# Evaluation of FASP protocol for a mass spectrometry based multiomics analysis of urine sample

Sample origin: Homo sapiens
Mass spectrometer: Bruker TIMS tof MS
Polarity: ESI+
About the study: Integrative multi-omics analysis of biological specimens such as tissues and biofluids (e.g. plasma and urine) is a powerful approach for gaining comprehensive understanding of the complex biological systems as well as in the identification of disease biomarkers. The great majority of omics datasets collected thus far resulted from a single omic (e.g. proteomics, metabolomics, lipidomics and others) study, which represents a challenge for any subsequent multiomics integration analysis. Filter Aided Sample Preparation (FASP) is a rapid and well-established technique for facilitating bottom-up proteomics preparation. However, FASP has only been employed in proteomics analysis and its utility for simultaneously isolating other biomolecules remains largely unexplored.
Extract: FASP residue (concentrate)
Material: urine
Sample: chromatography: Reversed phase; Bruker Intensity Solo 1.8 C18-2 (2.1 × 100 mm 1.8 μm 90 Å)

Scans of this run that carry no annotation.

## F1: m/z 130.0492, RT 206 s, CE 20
55.054,71
55.934,41
56.048,100
56.644,21
78.023,14

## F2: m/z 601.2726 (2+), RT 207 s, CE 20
44.056,29
61.146,4
65.671,4
74.640,4
86.725,4
102.054,17
108.265,8
114.066,22
129.102,20
143.083,14
159.076,17
166.051,10
172.081,12
174.490,12
180.087,12
182.078,21
187.077,9
195.111,15
225.002,18
344.052,16
366.194,16
378.997,19
496.208,20
518.245,21
593.257,19
601.275,100
602.773,19
605.359,5

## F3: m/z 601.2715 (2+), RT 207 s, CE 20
102.054,32
126.066,29
129.104,28
132.013,25
143.078,22
145.047,35
155.085,24
171.073,20
171.083,19
199.081,27
225.085,21
254.152,29
256.048,43
310.116,15
313.114,32
328.013,38
339.124,33
344.057,37
350.092,13
371.072,24
428.030,25
482.229,18
568.171,29
601.268,100
602.773,41
603.277,24
630.280,23
981.499,26

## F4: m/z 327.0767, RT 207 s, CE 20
41.038,68
41.609,98
45.033,61
53.038,82
60.956,63
73.028,45
84.844,11
85.028,69
114.398,11
120.045,41
121.028,69
121.063,32
126.265,11
137.090,11
138.896,11
149.042,100
150.053,55
156.065,60
167.187,11
168.509,11
219.444,11
223.103,35
233.718,11
267.945,40
278.941,24
309.121,29
310.082,30
327.075,62

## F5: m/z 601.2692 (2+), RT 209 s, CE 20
42.033,27
127.047,33
148.059,23
167.030,19
199.070,26
202.077,38
241.084,24
259.096,33
304.065,20
324.068,29
342.037,29
344.053,63
354.078,28
359.110,33
360.025,35
382.050,29
387.920,24
397.040,17
410.014,32
430.193,42
509.130,18
519.237,21
597.259,20
601.269,100
602.776,35
604.955,24
644.804,20
664.110,15

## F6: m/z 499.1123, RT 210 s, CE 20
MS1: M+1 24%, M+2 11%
84.043,61
107.069,23
114.057,25
116.068,35
130.050,84
154.050,18
174.075,30
179.045,20
181.049,17
187.983,27
195.024,34
199.072,22
205.086,25
205.995,39
223.021,66
231.044,28
271.090,87
272.092,40
285.106,29
298.052,32
305.076,42
315.180,21
380.095,31
424.080,100
427.085,20
428.096,23
454.108,32
499.111,64

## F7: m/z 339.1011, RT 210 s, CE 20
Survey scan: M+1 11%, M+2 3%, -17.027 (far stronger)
45.033,64
55.932,16
56.985,18
70.063,54
71.091,100
73.028,66
86.953,12
88.047,57
119.955,12
137.105,12
141.017,57
147.055,45
162.055,77
164.068,66
174.861,24
185.064,35
199.021,32
203.049,69
211.261,12
262.052,53
276.066,43
299.773,12
315.999,12

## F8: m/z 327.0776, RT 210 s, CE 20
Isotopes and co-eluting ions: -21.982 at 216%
44.048,19
46.066,30
60.056,18
67.055,30
78.042,7
86.061,25
102.962,30
116.067,27
122.049,28
133.850,5
150.053,13
152.041,8
165.088,36
180.029,34
181.029,21
194.122,30
198.036,25
207.946,17
217.061,21
218.114,28
229.080,31
233.966,13
237.085,21
245.067,26
298.324,5
308.111,21
317.912,5
327.078,100

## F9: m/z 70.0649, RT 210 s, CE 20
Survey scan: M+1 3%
41.043,52
49.846,12
53.997,100

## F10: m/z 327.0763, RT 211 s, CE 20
41.039,97
62.929,14
71.087,64
73.077,79
91.055,56
98.974,55
102.056,52
105.452,14
106.064,77
113.034,55
148.036,48
148.097,20
150.054,58
168.172,14
177.099,79
195.016,100
198.038,98
225.124,47
281.079,55
283.757,14
295.633,29
327.080,73

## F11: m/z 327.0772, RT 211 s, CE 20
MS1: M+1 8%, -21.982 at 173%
45.033,33
53.037,62
60.046,36
86.039,39
127.084,32
136.074,100
140.844,8
165.054,41
166.073,46
180.086,33
183.127,44
188.035,41
198.038,66
221.028,41
230.080,23
239.140,23
263.141,24
290.112,33
327.079,38

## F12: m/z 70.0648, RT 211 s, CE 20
44.452,26
55.029,100
61.501,26

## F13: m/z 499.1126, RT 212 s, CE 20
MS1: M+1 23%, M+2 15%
55.016,23
105.981,24
112.039,23
122.026,25
130.050,76
141.995,22
145.048,25
169.034,29
170.026,31
177.997,78
184.059,79
186.019,24
193.061,32
202.068,33
204.111,24
219.094,47
223.019,40
271.092,92
272.095,28
289.029,24
378.074,23
379.169,36
406.073,34
424.078,44
425.082,66
426.091,34
444.722,22
499.111,100

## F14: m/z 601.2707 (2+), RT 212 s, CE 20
128.027,31
129.103,14
134.101,22
149.180,22
164.038,16
166.049,30
182.066,32
183.072,18
198.121,21
200.102,31
208.109,21
216.132,28
255.985,25
259.091,45
262.049,15
262.100,18
286.004,23
291.061,17
297.058,30
330.080,36
344.053,24
345.057,14
420.033,12
428.011,19
463.193,18
566.212,19
601.270,100
629.285,13

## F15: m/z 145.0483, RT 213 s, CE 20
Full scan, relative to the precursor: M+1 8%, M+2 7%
55.054,86
55.934,28
57.279,14
70.064,100
105.404,14
128.506,14
130.189,22

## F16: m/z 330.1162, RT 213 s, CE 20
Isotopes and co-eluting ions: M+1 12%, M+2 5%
41.039,12
44.050,13
71.013,12
71.086,13
108.042,22
108.052,8
110.050,11
114.934,10
116.057,10
120.044,6
124.076,9
136.074,100
137.077,9
154.084,22
155.089,8
170.077,12
193.133,8
197.017,7
203.099,10
207.063,11
235.242,7
257.245,6

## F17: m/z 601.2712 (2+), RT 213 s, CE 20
45.045,23
86.060,21
112.077,17
139.086,23
144.063,20
149.109,15
150.068,12
153.105,16
167.082,13
216.129,17
226.118,19
241.080,14
242.033,21
255.143,17
260.059,12
267.107,14
268.097,20
281.071,14
288.079,20
311.131,23
322.074,11
324.074,13
344.051,22
405.188,19
427.033,22
601.272,100
629.297,15
679.282,19

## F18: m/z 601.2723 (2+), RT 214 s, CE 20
132.077,21
136.059,19
159.074,19
166.049,25
186.093,17
189.536,23
196.997,21
231.008,21
237.986,14
239.139,27
241.080,14
258.109,16
259.090,23
261.092,19
268.602,31
287.130,24
300.018,14
325.074,28
343.061,17
386.111,17
403.148,16
421.196,15
485.134,18
493.051,20
599.119,21
601.270,100
602.776,16
664.116,14

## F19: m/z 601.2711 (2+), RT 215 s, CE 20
84.043,11
129.100,19
141.062,10
144.065,10
144.078,7
148.038,8
155.993,7
182.066,11
209.984,7
215.011,13
215.084,5
223.073,7
228.096,7
239.985,10
243.142,8
258.116,6
259.091,23
274.100,8
283.136,6
331.982,6
375.992,6
418.104,7
441.144,8
450.159,6
501.244,7
538.224,7
555.251,6
601.272,100

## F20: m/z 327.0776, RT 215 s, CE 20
45.032,72
60.043,54
61.011,100
73.027,78
92.778,13
100.574,13
100.707,13
116.050,54
118.582,13
120.042,49
125.059,62
136.182,13
173.874,13
183.099,16
193.429,13
224.151,13
231.646,13
243.087,43
255.040,13
263.952,13
299.283,13

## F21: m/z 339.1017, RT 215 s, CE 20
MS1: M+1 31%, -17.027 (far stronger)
53.002,72
61.039,99
73.030,65
84.044,58
122.060,44
147.036,100
162.069,43
164.074,94
173.959,56
192.852,12
206.175,12
226.031,22
333.064,35

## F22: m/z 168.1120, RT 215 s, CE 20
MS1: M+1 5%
43.029,100
55.029,62
80.049,28
110.035,62

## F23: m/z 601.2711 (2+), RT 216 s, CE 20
84.080,16
114.063,16
133.227,12
163.061,15
170.042,13
171.073,25
172.069,13
186.127,14
187.072,15
204.083,11
208.108,10
214.985,17
226.138,12
241.082,12
246.988,16
253.039,12
259.087,11
261.098,13
262.984,15
307.135,13
312.118,16
343.060,19
344.057,16
529.751,15
555.244,11
583.260,11
601.271,100
871.377,12

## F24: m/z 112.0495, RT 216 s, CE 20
40.505,16
52.017,73
57.513,16
70.063,100
82.472,16
112.047,65

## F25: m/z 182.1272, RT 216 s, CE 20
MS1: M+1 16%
42.035,97
44.048,49
55.028,43
81.043,66
83.986,13
87.103,13
99.067,96
123.029,93
126.078,69
127.058,100
154.072,91
168.040,53

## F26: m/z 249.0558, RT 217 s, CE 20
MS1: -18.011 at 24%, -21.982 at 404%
42.034,45
44.979,32
53.037,62
58.067,28
59.049,35
90.037,8
133.031,44
158.003,31
162.021,48
186.021,100
188.110,30
204.030,57
212.093,34
213.088,23

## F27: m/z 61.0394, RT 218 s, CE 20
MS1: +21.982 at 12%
44.060,100
54.718,21

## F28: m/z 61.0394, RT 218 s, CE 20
45.362,100
46.110,100

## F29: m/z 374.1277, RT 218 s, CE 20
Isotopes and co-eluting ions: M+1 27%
44.050,43
46.029,17
55.016,5
56.942,32
110.033,100
113.139,12
125.136,5
128.043,40
130.084,29
137.042,24
149.053,7
157.078,32
167.053,31
182.064,13
201.082,25
206.055,30
224.062,12
225.062,61
225.096,37
227.064,26
242.076,38
243.261,7
260.196,23
283.049,23
311.284,25
328.667,22
337.093,17
337.145,31

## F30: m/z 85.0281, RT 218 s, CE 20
45.052,79
51.351,14
57.033,100
70.794,14
77.618,14

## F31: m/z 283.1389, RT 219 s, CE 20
44.013,26
44.049,20
45.033,63
54.033,23
55.020,17
55.056,35
56.047,47
57.069,27
60.044,21
69.068,19
70.064,34
71.087,34
71.265,5
105.320,5
110.071,26
115.490,5
119.065,5
124.076,22
126.026,24
133.084,11
142.085,15
148.896,28
156.982,19
170.091,100
240.119,17
247.117,15
256.262,23
266.139,34

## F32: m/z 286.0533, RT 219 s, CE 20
42.034,46
44.049,57
45.044,32
47.037,35
50.351,11
60.043,88
65.037,95
65.595,11
70.064,63
71.012,65
75.044,38
84.080,48
85.028,54
86.167,25
116.070,100
124.003,59
124.050,54
126.091,78
133.029,56
155.089,30
173.057,65
181.074,60
194.043,52
209.130,52
211.113,27
213.058,70
241.080,57
269.108,33

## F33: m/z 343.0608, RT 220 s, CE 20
55.055,19
58.066,18
61.040,23
62.060,12
65.037,12
67.026,16
68.049,13
71.012,14
84.079,14
98.951,11
111.044,15
116.045,16
120.046,13
124.039,13
135.016,13
141.021,14
148.038,100
149.040,36
149.086,14
150.092,14
155.081,13
167.030,58
170.041,25
185.066,14
274.053,11
282.686,17
326.122,15
343.060,18

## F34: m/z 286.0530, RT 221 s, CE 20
48.953,9
56.048,53
58.850,9
61.040,65
69.069,34
70.064,72
82.027,40
84.083,76
86.062,40
107.060,57
110.076,38
112.670,9
114.614,9
129.100,100
139.712,9
143.072,9
153.102,15
156.067,23
185.065,32
192.712,9
199.049,34
226.286,9
240.129,35
271.178,19

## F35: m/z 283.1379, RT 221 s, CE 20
43.018,19
43.054,31
45.034,100
46.066,18
47.808,4
55.102,18
56.049,16
57.070,18
70.065,46
81.069,15
83.058,15
88.045,5
110.069,25
118.792,4
118.900,4
120.012,19
132.067,15
134.063,10
151.433,4
153.064,15
171.098,23
203.074,12
223.117,9
224.105,9
227.050,8
246.111,15

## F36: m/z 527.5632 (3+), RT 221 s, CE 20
45.033,100
60.044,58
93.068,31
97.027,56
112.085,42
148.038,63
149.042,39
159.076,59
164.072,40
200.867,39
203.100,44
251.063,15
276.069,51
284.168,54
321.091,33
360.501,49
400.203,54
427.069,20
458.234,53
467.240,39
467.750,46
530.207,21
530.359,41
536.128,18
547.759,21
548.767,60
629.293,56
818.410,32

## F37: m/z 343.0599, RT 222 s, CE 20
45.033,29
48.881,5
51.022,28
61.040,13
62.034,19
93.029,16
120.082,26
134.059,15
137.082,36
137.984,18
148.038,100
149.040,22
150.036,26
150.088,43
152.031,21
154.071,18
167.030,64
167.050,24
168.066,21
168.082,20
168.097,9
170.040,35
171.042,15
215.006,17
227.866,4
274.518,15
282.108,5
292.448,29

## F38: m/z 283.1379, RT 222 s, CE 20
43.027,15
44.056,82
45.032,79
46.155,13
55.018,72
55.054,100
66.805,13
70.064,31
73.213,13
75.162,13
95.047,79
114.054,75
116.922,55
119.033,81
119.061,61
134.094,48
136.062,75
146.070,66
150.075,46
153.064,64
164.082,84
170.093,75
181.157,55
182.065,88
224.102,96
248.117,66
265.163,43
283.136,51

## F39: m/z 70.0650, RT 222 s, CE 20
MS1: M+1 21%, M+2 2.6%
53.039,100
53.939,41
70.063,65

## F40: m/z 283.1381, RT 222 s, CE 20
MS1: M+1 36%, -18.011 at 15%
43.017,33
44.023,58
45.032,53
70.028,100
70.080,15
71.068,36
72.045,65
81.072,42
81.116,9
83.047,13
83.061,59
110.070,29
111.073,35
111.116,26
118.089,9
131.000,62
136.059,72
148.862,24
150.075,34
170.090,71
170.102,55
202.093,42
206.089,34
223.108,30
248.087,35
252.113,58

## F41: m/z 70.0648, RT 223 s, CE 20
53.013,100

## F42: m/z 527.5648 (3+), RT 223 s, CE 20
60.090,79
61.040,56
63.171,12
91.246,12
112.049,61
114.254,12
145.049,81
155.233,18
183.063,50
208.025,42
230.092,39
240.975,49
241.070,54
257.112,57
285.051,44
336.006,49
352.008,47
359.071,68
364.062,38
459.715,69
467.233,54
467.252,100
529.155,44
529.211,24
571.760,69
629.274,54
629.297,89
710.831,54

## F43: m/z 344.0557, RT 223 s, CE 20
44.979,11
45.035,22
112.082,51
142.087,32
146.100,30
147.061,30
148.039,26
149.040,29
150.088,17
151.092,23
152.029,37
154.070,21
167.029,100
167.055,47
169.026,34
169.058,20
170.041,28
190.060,10
192.073,12
196.059,24
199.721,7
214.050,29
215.020,18
215.031,29
227.065,18
301.102,48
308.109,22
344.057,69

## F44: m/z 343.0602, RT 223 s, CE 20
41.038,17
42.034,19
48.369,11
58.065,17
70.064,11
84.079,13
87.044,16
112.050,10
134.351,15
146.027,11
147.053,16
148.038,100
149.038,19
150.036,16
150.089,25
152.031,11
166.047,13
167.032,36
167.055,12
168.031,20
182.065,24
197.003,24
200.055,8
214.051,14
215.010,20
215.688,16
222.076,10
326.123,8

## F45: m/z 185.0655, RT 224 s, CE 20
42.569,6
42.958,6
45.045,32
55.017,43
56.801,6
57.660,6
58.028,34
61.012,26
71.061,20
72.056,100
86.523,6
110.945,6
115.065,6
136.168,6
149.067,6
156.846,30
157.070,21
159.320,6

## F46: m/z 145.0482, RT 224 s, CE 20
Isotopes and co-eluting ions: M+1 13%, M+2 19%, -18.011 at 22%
43.018,95
45.037,39
55.934,51
72.936,48
84.080,100

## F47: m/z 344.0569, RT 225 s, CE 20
45.033,56
56.048,30
70.066,25
72.079,35
112.047,27
119.669,22
122.061,34
132.043,30
138.069,53
149.039,30
150.053,22
150.090,95
151.085,32
156.026,21
165.062,28
167.031,100
169.062,31
170.043,26
170.061,18
171.089,24
183.068,28
187.120,25
199.017,27
208.109,22
215.016,44
221.093,20
228.133,28
344.061,54

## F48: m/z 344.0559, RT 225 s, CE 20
61.029,37
61.038,43
69.033,39
85.040,23
112.047,55
114.015,24
117.055,54
122.024,23
131.050,32
138.903,25
140.178,18
148.037,47
150.089,40
152.030,98
164.036,52
167.030,100
170.043,67
185.091,22
190.062,46
195.074,30
199.018,94
206.994,33
215.014,68
216.016,47
220.127,33
280.111,24
319.076,39
344.057,30

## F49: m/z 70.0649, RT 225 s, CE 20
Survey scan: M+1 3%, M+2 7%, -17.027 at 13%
46.590,100

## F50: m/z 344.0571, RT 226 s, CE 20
42.034,27
48.049,7
54.033,40
61.039,24
84.045,38
102.343,34
122.836,7
126.054,34
149.040,28
150.089,100
152.035,42
152.739,7
167.035,54
167.983,55
168.100,61
207.585,7
215.984,7
216.083,8
223.014,35
229.027,26
232.070,45
252.044,42
272.069,34
307.984,7
321.696,7
326.122,23
328.497,7
344.057,63

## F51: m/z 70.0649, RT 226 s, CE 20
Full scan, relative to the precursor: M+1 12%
43.053,62
44.916,14
52.907,66
70.064,100
